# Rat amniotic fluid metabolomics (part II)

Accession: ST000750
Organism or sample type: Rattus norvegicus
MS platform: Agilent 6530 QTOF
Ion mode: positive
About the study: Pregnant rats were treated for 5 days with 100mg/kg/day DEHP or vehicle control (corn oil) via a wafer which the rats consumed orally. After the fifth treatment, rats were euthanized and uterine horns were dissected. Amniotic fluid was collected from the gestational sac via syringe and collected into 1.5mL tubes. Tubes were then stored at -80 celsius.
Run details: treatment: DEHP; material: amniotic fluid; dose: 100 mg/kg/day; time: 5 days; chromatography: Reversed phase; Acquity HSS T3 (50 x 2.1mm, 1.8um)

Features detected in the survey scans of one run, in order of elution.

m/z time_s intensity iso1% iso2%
227.176 267 4.1e3 - -
198.044 267 4.7e3 - -
97.037 267 3.1e3 - -
250.159 267 1.9e3 - -
320.079 268 2.7e3 28 -
229.154 268 4.9e3 13 -
151.036 268 2.0e3 - -
110.009 269 4.4e3 - -
132.005 269 3.5e3 - -
333.695 271 3.7e3 44 -
172.977 271 1.1e4 - -
128.071 272 1.9e3 - -
158.998 272 2.1e3 - -
151.039 274 2.2e3 - -
184.998 274 2.1e3 - -
151.036 276 2.2e3 - -
185.078 276 2.1e3 - -
179.068 277 2.2e3 - -
183.099 278 3.0e3 - -
115.958 278 2.0e3 - -
164.070 279 2.7e3 - -
144.000 279 2.6e3 - -
186.055 279 2.1e3 - -
178.123 280 2.2e3 - -
166.054 281 2.2e3 - -
257.037 281 2.7e3 - -
273.218 281 2.5e3 18 -
153.032 281 2.1e3 - -
175.034 282 7.3e3 - -
226.017 282 3.2e3 - -
267.045 282 2.7e3 - -
168.011 282 2.5e3 - -
251.070 282 8.8e3 - -
215.023 282 8.0e3 - -
257.034 282 2.6e3 - -
242.064 282 2.4e3 - -
321.063 282 2.4e3 - -
169.013 282 2.1e3 - -
189.531 283 2.6e3 29 -
181.086 285 2.2e3 - -
